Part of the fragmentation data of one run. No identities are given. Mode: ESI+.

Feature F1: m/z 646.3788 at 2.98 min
79.051 <302> | 81.068 <302> | 83.052 <339> | 93.070 <459> | 95.048 <545> | 95.089 <361> | 105.071 <579> | 107.083 <652> | 121.061 <474> | 123.080 <362> | 125.098 <643> | 133.103 <645> | 135.081 <296> | 143.084 <361> | 145.100 <396> | 147.116 <394> | 157.098 <452> | 646.374 <999>

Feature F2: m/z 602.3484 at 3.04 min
81.068 <408> | 83.049 <616> | 91.054 <470> | 95.049 <508> | 105.069 <650> | 107.084 <682> | 121.100 <719> | 125.096 <722> | 131.083 <605> | 135.077 <985> | 139.079 <405> | 143.085 <599> | 145.101 <448> | 147.115 <615> | 149.098 <999> | 163.077 <446> | 165.052 <559> | 602.350 <744>

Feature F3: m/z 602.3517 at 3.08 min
79.053 <497> | 81.068 <822> | 83.047 <683> | 93.071 <896> | 95.049 <847> | 97.065 <591> | 105.070 <676> | 107.082 <786> | 109.063 <999> | 125.093 <542> | 128.063 <529> | 131.085 <597> | 133.099 <559> | 135.081 <841> | 149.093 <672> | 151.075 <540> | 157.099 <677> | 173.131 <570>

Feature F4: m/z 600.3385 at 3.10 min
95.048 <456> | 107.086 <470> | 109.067 <378> | 109.098 <385> | 119.089 <543> | 121.062 <470> | 123.077 <442> | 133.099 <416> | 137.094 <488> | 145.101 <530> | 147.079 <655> | 165.087 <361> | 225.123 <393> | 237.109 <397> | 267.173 <411> | 295.164 <500> | 313.172 <999> | 314.178 <768>

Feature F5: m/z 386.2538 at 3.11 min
105.070 <829> | 119.083 <900> | 121.099 <448> | 131.084 <490> | 133.102 <662> | 135.078 <599> | 137.099 <493> | 143.085 <497> | 145.098 <948> | 147.114 <999> | 157.100 <894> | 159.116 <896> | 171.116 <536> | 173.129 <761> | 175.109 <435> | 183.115 <500> | 185.130 <593> | 301.211 <544>

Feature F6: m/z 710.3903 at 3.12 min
81.069 <34> | 95.085 <137> | 109.061 <46> | 151.148 <153> | 165.124 <80> | 311.160 <101> | 329.170 <999> | 330.175 <60> | 346.192 <43> | 347.183 <731> | 348.187 <66> | 357.197 <61> | 359.212 <40> | 364.208 <172> | 375.213 <32>

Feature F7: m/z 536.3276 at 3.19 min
93.069 <420> | 95.048 <739> | 95.084 <606> | 99.043 <527> | 109.098 <785> | 135.078 <580> | 147.116 <601> | 149.097 <759> | 167.070 <422> | 177.126 <514> | 221.117 <566> | 237.109 <712> | 467.306 <489> | 483.308 <549> | 485.323 <926> | 501.318 <999> | 519.327 <903> | 536.333 <837>

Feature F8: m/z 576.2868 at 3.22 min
161.059 <101> | 193.079 <131> | 217.086 <104> | 218.080 <80> | 221.111 <77> | 245.118 <167> | 259.129 <118> | 261.107 <105> | 293.136 <267> | 317.134 <127> | 343.148 <649> | 344.148 <293> | 443.201 <311> | 444.206 <214> | 541.277 <122> | 542.271 <88> | 543.253 <131> | 576.279 <999>

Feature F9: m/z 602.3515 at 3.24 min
79.053 <448> | 91.058 <462> | 93.067 <893> | 105.070 <999> | 107.084 <938> | 117.068 <616> | 119.085 <682> | 121.064 <543> | 123.079 <854> | 125.097 <452> | 131.084 <902> | 133.060 <492> | 133.102 <590> | 135.081 <655> | 143.082 <466> | 145.101 <972> | 149.097 <488> | 602.351 <739>

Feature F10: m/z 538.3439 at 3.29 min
95.048 <116> | 107.085 <160> | 121.101 <102> | 125.095 <162> | 133.100 <118> | 135.081 <87> | 149.096 <119> | 151.075 <81> | 159.117 <81> | 165.090 <414> | 173.129 <88> | 179.106 <110> | 203.105 <127> | 205.123 <179> | 221.116 <999> | 295.165 <87> | 487.337 <270> | 503.320 <94>

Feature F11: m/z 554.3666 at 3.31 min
105.069 <555> | 107.084 <964> | 109.064 <587> | 121.101 <769> | 125.095 <586> | 133.100 <667> | 135.117 <552> | 145.099 <661> | 149.095 <901> | 151.112 <561> | 159.116 <583> | 173.132 <962> | 175.148 <782> | 187.149 <736> | 201.160 <596> | 221.114 <863> | 503.334 <645> | 554.371 <999>

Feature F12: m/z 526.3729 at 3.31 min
95.085 <269> | 107.083 <259> | 109.101 <319> | 119.082 <253> | 121.099 <372> | 125.095 <292> | 133.099 <256> | 135.117 <330> | 153.088 <608> | 154.098 <311> | 155.105 <308> | 159.114 <461> | 167.106 <280> | 330.249 <275> | 474.363 <317> | 475.341 <999> | 491.317 <317> | 491.354 <372>

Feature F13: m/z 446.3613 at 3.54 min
119.086 <23> | 147.119 <14> | 165.094 <21> | 165.123 <21> | 177.055 <40> | 217.156 <16> | 229.140 <18> | 247.168 <18> | 303.190 <18> | 393.268 <54> | 394.276 <16> | 411.233 <20> | 411.286 <107> | 412.288 <38> | 428.287 <25> | 428.335 <21> | 429.299 <126> | 446.362 <999>

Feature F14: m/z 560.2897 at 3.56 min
95.087 <49> | 161.056 <95> | 244.105 <52> | 293.141 <87> | 301.139 <64> | 327.155 <826> | 328.157 <331> | 329.161 <54> | 409.194 <99> | 427.208 <705> | 428.213 <433> | 429.222 <64> | 525.272 <55> | 525.317 <49> | 526.289 <62> | 527.270 <85> | 528.261 <50> | 560.292 <999>

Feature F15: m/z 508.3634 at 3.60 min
107.087 <135> | 149.095 <747> | 165.126 <999> | 175.148 <152> | 181.119 <224> | 191.106 <130> | 193.157 <284> | 395.259 <141> | 413.268 <931> | 429.299 <477> | 455.342 <192> | 457.328 <726> | 458.336 <168> | 473.311 <274> | 473.359 <794> | 474.367 <164> | 491.371 <320> | 508.370 <168>

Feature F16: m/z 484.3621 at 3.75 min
107.085 <236> | 109.103 <293> | 111.078 <522> | 119.087 <212> | 121.101 <287> | 125.095 <211> | 133.098 <241> | 137.095 <284> | 149.094 <258> | 161.135 <208> | 205.158 <334> | 331.261 <216> | 349.265 <383> | 391.277 <634> | 415.321 <210> | 433.331 <999> | 449.312 <291> | 484.358 <307>

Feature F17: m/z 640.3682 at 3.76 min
95.048 <962> | 97.060 <511> | 99.042 <545> | 105.070 <743> | 107.085 <999> | 109.063 <842> | 109.101 <817> | 119.087 <736> | 135.083 <511> | 137.096 <824> | 143.085 <587> | 145.107 <796> | 147.082 <754> | 151.078 <728> | 165.092 <676> | 211.146 <561> | 303.237 <947> | 640.359 <482>

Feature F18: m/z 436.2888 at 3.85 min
81.031 <200> | 81.068 <128> | 95.087 <124> | 97.099 <300> | 109.100 <203> | 125.094 <423> | 163.114 <112> | 193.121 <999> | 194.127 <130> | 205.152 <142> | 217.157 <159> | 267.156 <862> | 275.200 <122> | 285.188 <150> | 401.264 <261> | 401.310 <187> | 419.237 <167> | 419.294 <228>

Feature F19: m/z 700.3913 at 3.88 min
91.054 <207> | 93.068 <358> | 95.047 <180> | 97.063 <291> | 99.044 <151> | 105.069 <152> | 107.086 <222> | 109.062 <140> | 119.085 <159> | 139.079 <165> | 145.100 <141> | 147.114 <240> | 149.100 <166> | 153.089 <199> | 159.115 <168> | 161.098 <174> | 173.134 <142> | 700.395 <999>

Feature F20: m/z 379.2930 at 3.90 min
95.083 <240> | 107.085 <201> | 121.098 <440> | 157.101 <164> | 175.108 <138> | 187.140 <185> | 207.063 <145> | 221.083 <142> | 250.084 <141> | 257.174 <156> | 285.219 <219> | 303.234 <134> | 309.236 <149> | 329.168 <307> | 343.262 <221> | 361.271 <201> | 362.287 <129> | 363.183 <999>

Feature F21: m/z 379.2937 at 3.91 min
81.069 <97> | 109.099 <114> | 121.101 <309> | 123.081 <87> | 135.115 <113> | 141.056 <112> | 159.114 <124> | 221.083 <157> | 235.208 <133> | 285.216 <116> | 300.166 <93> | 301.225 <95> | 309.241 <125> | 311.239 <87> | 329.172 <218> | 343.264 <164> | 345.211 <165> | 363.175 <999>

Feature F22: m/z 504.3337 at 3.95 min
109.099 <74> | 119.085 <94> | 133.099 <78> | 161.095 <82> | 179.108 <271> | 435.280 <104> | 451.320 <161> | 453.302 <133> | 469.301 <432> | 469.309 <452> | 470.290 <82> | 470.316 <79> | 470.331 <81> | 485.321 <98> | 486.332 <101> | 487.302 <999> | 488.309 <158> | 504.333 <323>

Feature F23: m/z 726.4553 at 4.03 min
163.112 <44> | 285.222 <30> | 303.231 <999> | 304.234 <170> | 311.164 <59> | 338.267 <97> | 351.126 <44> | 371.186 <618> | 372.186 <149> | 389.200 <39> | 406.220 <115> | 411.145 <43>

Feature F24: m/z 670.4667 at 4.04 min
83.049 <31> | 131.087 <43> | 135.089 <39> | 185.130 <32> | 269.185 <41> | 285.225 <110> | 287.194 <48> | 297.183 <569> | 298.186 <44> | 303.231 <999> | 304.230 <139> | 315.197 <470> | 316.202 <76> | 333.205 <613> | 334.209 <82> | 338.268 <98> | 350.232 <677> | 351.234 <86>

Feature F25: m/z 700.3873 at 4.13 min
93.067 <431> | 95.048 <570> | 95.083 <385> | 97.065 <999> | 105.068 <623> | 110.071 <380> | 119.084 <466> | 123.081 <503> | 133.061 <480> | 139.076 <450> | 143.086 <376> | 145.097 <487> | 159.114 <408> | 179.110 <369> | 199.112 <454> | 317.203 <405> | 333.202 <493> | 363.219 <447>

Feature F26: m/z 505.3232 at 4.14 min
95.087 <85> | 109.100 <150> | 119.084 <89> | 123.114 <97> | 145.100 <82> | 165.087 <120> | 177.128 <82> | 181.119 <168> | 199.131 <150> | 435.285 <95> | 453.300 <263> | 469.322 <186> | 470.323 <131> | 471.311 <518> | 471.341 <445> | 487.336 <252> | 488.338 <141> | 489.353 <999>

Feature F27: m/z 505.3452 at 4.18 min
109.100 <168> | 123.116 <107> | 165.091 <142> | 181.123 <300> | 199.134 <146> | 437.310 <112> | 453.297 <195> | 453.333 <239> | 455.315 <272> | 469.323 <132> | 470.302 <97> | 471.313 <617> | 471.336 <555> | 487.344 <222> | 488.324 <116> | 488.339 <110> | 489.356 <999> | 505.345 <321>

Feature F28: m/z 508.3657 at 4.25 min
109.100 <497> | 121.100 <175> | 147.116 <205> | 149.094 <341> | 165.126 <880> | 167.104 <484> | 175.147 <329> | 193.158 <753> | 207.172 <380> | 395.258 <275> | 421.310 <202> | 439.353 <999> | 440.355 <198> | 455.349 <238> | 457.329 <390> | 473.324 <273> | 473.358 <328> | 491.372 <253>

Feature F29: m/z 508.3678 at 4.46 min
109.100 <170> | 159.113 <62> | 207.174 <269> | 217.157 <103> | 395.254 <78> | 413.268 <98> | 421.308 <127> | 421.347 <234> | 422.311 <62> | 439.355 <999> | 440.321 <78> | 440.357 <168> | 455.319 <127> | 457.329 <100> | 473.326 <162> | 473.355 <129> | 474.329 <61> | 491.370 <181>

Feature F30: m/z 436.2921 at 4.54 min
109.099 <222> | 119.085 <141> | 125.099 <219> | 139.113 <230> | 155.105 <173> | 163.117 <126> | 175.112 <146> | 193.122 <999> | 201.159 <121> | 229.143 <911> | 233.193 <143> | 267.159 <767> | 285.169 <165> | 383.290 <174> | 401.309 <223> | 419.243 <114> | 419.328 <456> | 436.295 <337>

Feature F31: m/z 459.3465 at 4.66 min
109.100 <458> | 123.114 <444> | 133.101 <481> | 147.116 <504> | 149.130 <360> | 159.117 <357> | 161.128 <306> | 175.109 <356> | 177.127 <390> | 193.121 <698> | 383.335 <313> | 401.306 <302> | 407.330 <419> | 423.304 <326> | 425.338 <663> | 441.340 <999> | 443.308 <327> | 443.358 <706>

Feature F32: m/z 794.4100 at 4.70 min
283.168 <44> | 293.154 <34> | 301.181 <35> | 311.163 <135> | 328.191 <57> | 329.174 <999> | 330.178 <100> | 346.199 <42> | 388.208 <48> | 389.196 <195> | 406.219 <227>

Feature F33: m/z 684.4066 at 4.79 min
105.070 <42> | 167.069 <119> | 223.132 <92> | 283.172 <54> | 285.182 <41> | 293.153 <37> | 296.220 <406> | 297.219 <39> | 301.178 <58> | 311.167 <141> | 328.188 <38> | 329.175 <999> | 330.174 <79> | 331.192 <59> | 353.172 <104> | 354.177 <95> | 389.200 <151> | 406.226 <172>

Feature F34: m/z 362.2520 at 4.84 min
81.066 <257> | 83.090 <433> | 85.026 <362> | 109.066 <250> | 109.104 <513> | 111.078 <330> | 121.097 <362> | 135.116 <274> | 137.100 <308> | 147.116 <454> | 149.096 <365> | 149.131 <268> | 175.109 <476> | 193.125 <579> | 211.131 <999> | 271.232 <397> | 285.208 <282> | 345.240 <394>

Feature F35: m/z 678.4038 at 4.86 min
120.042 <34> | 175.147 <127> | 313.179 <232> | 331.189 <999> | 332.191 <116> | 348.219 <67>

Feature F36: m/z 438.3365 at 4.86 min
107.085 <21> | 109.100 <41> | 121.101 <21> | 125.094 <15> | 133.103 <13> | 149.130 <16> | 161.131 <16> | 171.118 <13> | 205.155 <13> | 217.159 <13> | 219.173 <250> | 220.180 <66> | 229.144 <19> | 269.187 <13> | 403.317 <14> | 421.301 <19> | 421.351 <26> | 438.335 <999>

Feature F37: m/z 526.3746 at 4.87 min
107.085 <165> | 109.100 <253> | 121.103 <142> | 125.096 <215> | 133.101 <299> | 135.116 <195> | 145.101 <172> | 147.115 <163> | 151.110 <226> | 159.118 <220> | 163.111 <128> | 175.150 <121> | 185.131 <127> | 405.313 <163> | 423.324 <999> | 457.332 <178> | 491.330 <157> | 526.371 <802>

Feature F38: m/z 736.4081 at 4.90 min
175.145 <35> | 283.169 <53> | 301.190 <37> | 311.163 <161> | 313.176 <110> | 328.193 <46> | 329.174 <999> | 330.175 <165> | 331.189 <537> | 332.192 <85> | 348.220 <53> | 388.203 <31> | 389.189 <143> | 390.203 <36> | 406.223 <248>

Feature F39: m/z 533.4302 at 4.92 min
109.066 <302> | 109.099 <290> | 121.101 <189> | 214.248 <263> | 296.177 <224> | 453.307 <198> | 480.290 <225> | 481.300 <303> | 481.343 <201> | 483.300 <264> | 497.282 <263> | 497.358 <310> | 499.306 <441> | 499.351 <479> | 515.345 <224> | 517.280 <236> | 517.315 <215> | 533.422 <999>

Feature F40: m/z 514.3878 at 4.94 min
147.047 <8> | 157.102 <10> | 175.150 <8> | 177.155 <14> | 191.140 <8> | 201.167 <9> | 205.119 <14> | 211.136 <8> | 257.241 <9> | 438.337 <16> | 454.253 <8> | 480.385 <14> | 482.368 <8> | 495.307 <9> | 496.370 <13> | 497.268 <15> | 497.318 <12> | 514.388 <999>

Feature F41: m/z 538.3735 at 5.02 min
109.101 <124> | 135.082 <169> | 165.090 <247> | 191.108 <170> | 201.166 <184> | 205.158 <123> | 219.174 <158> | 327.230 <140> | 345.242 <459> | 371.258 <351> | 379.264 <232> | 397.275 <999> | 398.276 <178> | 451.318 <129> | 469.331 <479> | 470.337 <438> | 487.336 <254> | 538.373 <176>

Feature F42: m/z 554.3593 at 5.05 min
95.048 <622> | 95.086 <636> | 105.071 <498> | 107.086 <999> | 109.064 <803> | 109.099 <681> | 119.086 <653> | 121.100 <495> | 125.096 <954> | 133.100 <693> | 135.115 <538> | 137.097 <559> | 139.076 <770> | 147.080 <554> | 147.116 <537> | 159.117 <821> | 161.097 <742> | 175.149 <764>

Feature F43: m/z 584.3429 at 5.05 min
81.069 <280> | 93.070 <389> | 95.051 <459> | 105.068 <357> | 107.084 <421> | 109.064 <695> | 111.084 <258> | 121.097 <266> | 135.079 <261> | 145.098 <368> | 149.096 <338> | 151.070 <325> | 151.111 <490> | 159.120 <264> | 165.051 <999> | 165.082 <430> | 173.132 <330> | 584.341 <266>

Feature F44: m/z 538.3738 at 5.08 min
135.080 <157> | 139.076 <145> | 165.090 <207> | 179.105 <144> | 191.106 <161> | 201.162 <213> | 205.157 <125> | 219.173 <182> | 327.233 <205> | 345.243 <500> | 371.259 <361> | 379.260 <218> | 397.274 <999> | 398.276 <134> | 451.323 <134> | 469.331 <452> | 470.340 <430> | 538.373 <151>

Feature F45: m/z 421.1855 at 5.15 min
109.101 <442> | 121.065 <409> | 135.042 <999> | 151.069 <515> | 159.080 <499> | 161.063 <426> | 163.075 <529> | 179.073 <601> | 211.108 <982> | 215.099 <450> | 239.105 <511> | 241.126 <405> | 299.162 <660> | 327.163 <867> | 328.161 <407> | 345.171 <605> | 403.292 <624> | 405.277 <412>

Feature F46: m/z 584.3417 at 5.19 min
93.069 <262> | 105.068 <187> | 107.083 <304> | 109.065 <272> | 121.062 <273> | 123.079 <181> | 125.095 <408> | 133.102 <319> | 135.078 <226> | 137.058 <233> | 139.074 <419> | 145.099 <256> | 149.096 <183> | 151.109 <260> | 165.053 <999> | 167.067 <357> | 193.087 <226> | 467.282 <191>

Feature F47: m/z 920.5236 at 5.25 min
91.055 <650> | 95.050 <678> | 105.072 <638> | 107.084 <526> | 109.064 <523> | 119.087 <720> | 121.103 <566> | 133.102 <733> | 135.082 <544> | 135.119 <564> | 145.105 <674> | 155.106 <510> | 227.124 <468> | 229.147 <770> | 241.145 <999> | 255.169 <579> | 273.184 <751> | 920.531 <918>

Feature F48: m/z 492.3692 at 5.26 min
107.084 <49> | 109.101 <50> | 121.100 <54> | 133.100 <50> | 159.116 <58> | 175.148 <77> | 247.167 <70> | 379.262 <83> | 395.294 <52> | 405.315 <108> | 413.302 <58> | 423.326 <361> | 424.327 <70> | 441.335 <999> | 442.337 <206> | 457.366 <424> | 458.369 <76> | 492.369 <111>

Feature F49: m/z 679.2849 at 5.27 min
105.031 <566> | 120.044 <999> | 135.045 <772> | 135.077 <231> | 149.096 <435> | 161.057 <202> | 177.093 <210> | 179.069 <552> | 211.108 <300> | 241.121 <304> | 242.080 <579> | 257.114 <404> | 267.098 <332> | 269.117 <274> | 285.110 <401> | 327.158 <778> | 329.131 <272> | 345.172 <657>

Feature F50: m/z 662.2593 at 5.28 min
105.035 <646> | 120.042 <753> | 136.038 <999> | 155.092 <98> | 161.060 <112> | 165.090 <114> | 183.116 <110> | 211.115 <107> | 224.068 <116> | 227.126 <101> | 242.078 <640> | 255.102 <84> | 258.074 <508> | 285.101 <117> | 327.158 <91> | 343.222 <366> | 344.231 <234> | 345.232 <118>

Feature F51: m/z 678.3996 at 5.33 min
165.126 <157> | 295.167 <35> | 313.180 <999> | 314.185 <119> | 331.186 <47>

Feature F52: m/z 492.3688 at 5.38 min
109.101 <55> | 133.101 <59> | 147.116 <66> | 173.133 <60> | 175.148 <96> | 247.168 <77> | 297.222 <52> | 303.196 <48> | 379.264 <84> | 395.296 <56> | 397.276 <49> | 405.317 <100> | 423.327 <406> | 424.328 <86> | 441.339 <999> | 442.340 <193> | 457.368 <243> | 492.371 <101>

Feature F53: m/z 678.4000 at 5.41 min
149.061 <39> | 165.056 <32> | 165.127 <175> | 295.170 <38> | 313.180 <999> | 314.183 <136> | 331.188 <57> | 348.220 <62>

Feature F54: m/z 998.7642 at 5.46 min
457.368 <999> | 458.371 <226> | 508.399 <272> | 509.403 <52>

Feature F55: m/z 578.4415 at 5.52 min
88.075 <999> | 165.127 <34> | 457.367 <192> | 458.374 <54> | 578.442 <235>

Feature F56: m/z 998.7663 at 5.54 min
457.367 <999> | 458.369 <199> | 508.398 <267> | 509.400 <58>

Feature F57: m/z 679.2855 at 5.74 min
105.034 <279> | 120.044 <999> | 224.072 <337> | 242.082 <877> | 243.084 <132> | 257.111 <136> | 281.151 <191> | 285.111 <186> | 291.141 <170> | 299.164 <155> | 309.147 <283> | 313.175 <281> | 327.161 <793> | 328.166 <134> | 345.171 <124> | 351.158 <141> | 369.170 <161> | 421.181 <273>

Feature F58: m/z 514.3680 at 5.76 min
137.122 <7> | 151.071 <8> | 159.120 <7> | 161.135 <7> | 283.204 <6> | 285.229 <8> | 303.196 <7> | 314.220 <16> | 327.228 <7> | 332.225 <12> | 398.285 <40> | 399.272 <11> | 426.308 <9> | 430.258 <13> | 455.318 <7> | 496.370 <16> | 497.317 <13> | 514.372 <999>

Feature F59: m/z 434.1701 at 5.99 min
148.075 <695> | 149.079 <63> | 283.107 <999> | 284.110 <117> | 399.328 <45> | 415.319 <66> | 416.320 <32> | 434.170 <103>

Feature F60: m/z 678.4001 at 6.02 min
95.084 <33> | 137.133 <109> | 149.132 <43> | 151.146 <61> | 181.047 <36> | 231.099 <33> | 235.098 <50> | 249.112 <95> | 257.114 <33> | 285.187 <37> | 295.168 <60> | 313.181 <205> | 331.189 <999> | 332.192 <116> | 348.219 <200> | 349.205 <44>

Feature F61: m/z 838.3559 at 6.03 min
125.097 <39> | 148.075 <999> | 149.083 <79> | 149.132 <42> | 159.115 <39> | 164.071 <92> | 178.049 <99> | 297.117 <64> | 313.079 <67> | 331.197 <70> | 416.165 <79> | 434.169 <744> | 435.175 <72> | 455.334 <59> | 472.366 <43> | 473.354 <73> | 491.389 <51> | 838.357 <463>

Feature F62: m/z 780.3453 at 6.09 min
105.033 <47> | 107.092 <35> | 148.077 <999> | 149.076 <73> | 150.051 <31> | 162.055 <48> | 164.069 <166> | 165.073 <55> | 165.094 <35> | 254.082 <125> | 267.178 <32> | 313.112 <33> | 373.116 <92> | 416.134 <86> | 416.168 <39> | 435.176 <42> | 762.359 <43> | 780.347 <611>

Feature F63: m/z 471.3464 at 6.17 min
109.099 <139> | 119.087 <76> | 133.102 <79> | 135.115 <72> | 175.148 <90> | 217.157 <73> | 271.242 <79> | 367.269 <74> | 413.313 <80> | 419.334 <88> | 435.328 <136> | 437.344 <231> | 453.335 <724> | 454.298 <74> | 454.344 <246> | 455.315 <126> | 455.343 <125> | 471.353 <999>

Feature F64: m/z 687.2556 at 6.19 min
134.060 <999> | 135.062 <34> | 163.076 <51> | 178.049 <81> | 233.114 <54> | 253.101 <106> | 271.106 <193> | 295.167 <34> | 311.129 <93> | 329.145 <41> | 339.125 <109> | 357.135 <157> | 375.142 <331> | 376.154 <79> | 399.146 <40> | 417.155 <690> | 418.157 <103> | 687.261 <149>

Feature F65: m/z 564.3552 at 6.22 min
109.101 <356> | 133.101 <214> | 135.114 <177> | 147.117 <280> | 149.097 <232> | 179.105 <187> | 193.127 <175> | 207.103 <598> | 247.132 <999> | 275.202 <249> | 303.192 <180> | 435.287 <253> | 453.295 <461> | 487.304 <226> | 487.313 <204> | 513.317 <284> | 513.350 <209> | 547.321 <204>

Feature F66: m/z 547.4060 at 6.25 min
81.068 <177> | 107.086 <184> | 109.101 <230> | 147.118 <316> | 161.133 <252> | 175.148 <235> | 181.115 <188> | 203.181 <300> | 213.110 <245> | 435.327 <276> | 477.381 <193> | 495.353 <236> | 511.351 <337> | 513.309 <434> | 513.343 <416> | 513.358 <350> | 529.346 <351> | 547.412 <999>

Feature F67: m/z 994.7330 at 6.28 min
455.353 <999> | 456.355 <213> | 506.384 <272> | 507.387 <46>

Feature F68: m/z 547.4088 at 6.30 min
133.098 <92> | 173.133 <129> | 175.151 <82> | 177.046 <141> | 181.125 <96> | 189.140 <78> | 195.105 <97> | 201.166 <114> | 216.155 <79> | 239.183 <138> | 253.197 <88> | 277.212 <86> | 299.207 <108> | 315.209 <85> | 529.336 <102> | 529.365 <115> | 530.308 <86> | 547.406 <999>

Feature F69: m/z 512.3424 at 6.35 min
137.095 <109> | 138.100 <85> | 155.106 <132> | 261.223 <114> | 262.223 <128> | 279.232 <287> | 280.235 <380> | 281.238 <109> | 307.226 <178> | 308.229 <319> | 309.233 <114> | 458.332 <143> | 459.337 <100> | 476.341 <290> | 477.346 <174> | 479.305 <100> | 480.313 <90> | 512.343 <999>

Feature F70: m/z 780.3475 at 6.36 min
148.076 <999> | 149.079 <33> | 297.112 <51> | 297.118 <60> | 416.161 <71> | 434.178 <311> | 435.167 <96> | 762.332 <59> | 780.352 <899>

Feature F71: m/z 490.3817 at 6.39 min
109.100 <149> | 121.100 <82> | 123.078 <83> | 133.102 <90> | 135.115 <79> | 147.114 <102> | 151.111 <81> | 175.148 <87> | 189.162 <126> | 329.247 <462> | 437.344 <255> | 438.350 <87> | 439.355 <471> | 440.360 <109> | 455.350 <999> | 456.354 <230> | 472.343 <104> | 473.361 <559>

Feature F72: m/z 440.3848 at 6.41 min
95.083 <6> | 109.102 <20> | 123.115 <9> | 133.100 <13> | 135.114 <7> | 161.136 <7> | 173.131 <7> | 187.150 <8> | 189.163 <10> | 203.142 <10> | 339.266 <24> | 340.270 <9> | 357.272 <12> | 358.283 <9> | 421.349 <11> | 422.344 <13> | 423.326 <16> | 440.385 <999>

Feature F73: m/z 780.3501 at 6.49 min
148.075 <999> | 149.079 <73> | 416.158 <83> | 434.169 <496> | 435.174 <82> | 780.348 <494>

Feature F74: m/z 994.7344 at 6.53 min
123.079 <409> | 181.122 <471> | 189.162 <153> | 207.138 <166> | 285.220 <126> | 303.230 <363> | 305.248 <197> | 377.281 <143> | 395.294 <999> | 396.296 <152> | 413.305 <625> | 437.340 <282> | 453.333 <187> | 455.353 <225> | 471.347 <246> | 489.354 <629> | 490.357 <115> | 506.381 <228>

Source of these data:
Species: Euphorbia milii
MS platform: Maxis II q-TOF
Preparation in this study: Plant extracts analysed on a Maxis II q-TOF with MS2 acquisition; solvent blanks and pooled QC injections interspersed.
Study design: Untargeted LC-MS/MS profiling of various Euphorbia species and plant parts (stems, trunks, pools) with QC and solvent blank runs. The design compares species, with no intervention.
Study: Various plant parts
Repository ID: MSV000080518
